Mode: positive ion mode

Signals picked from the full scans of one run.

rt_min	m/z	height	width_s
1.98	443.721	4.8e3	2
1.98	523.225	4.4e3	2
1.98	534.214	4.1e3	2
1.99	487.239	1.7e4	2
1.99	285.134	7.2e3	2
1.99	506.210	5.5e3	2
1.99	481.191	4.6e3	5
1.99	393.720	3.5e3	2
1.99	272.936	5.0e3	2
2.00	364.528	5.8e3	2
2.00	272.169	4.2e3	4
2.00	220.023	3.6e3	1
2.01	472.759	7.0e3	2
2.01	381.700	2.0e4	2
2.02	88.951	2.3e4	2
2.02	198.939	1.7e4	2
2.02	273.955	1.3e4	10
2.02	416.212	1.2e4	2
2.02	151.034	1.0e4	25
2.02	77.037	8.0e3	2
2.02	231.907	7.9e3	21
2.02	188.915	7.4e3	2
2.02	229.142	4.3e3	4
2.02	423.134	3.7e3	2
2.02	420.191	9.3e3	2
2.02	398.207	6.0e3	3
2.02	257.975	5.6e3	12
2.02	357.712	3.8e3	2
2.03	403.714	1.2e4	2
2.03	430.230	7.4e3	2
2.03	185.022	6.6e3	66
2.03	394.221	6.3e3	2
2.03	334.650	5.3e3	2
2.03	630.349	5.0e3	1
2.03	314.138	4.9e3	3
2.03	470.703	4.8e3	2
2.03	414.190	4.4e3	2
2.03	315.185	3.7e3	3
2.03	370.729	3.7e3	2
2.04	329.673	1.1e4	3
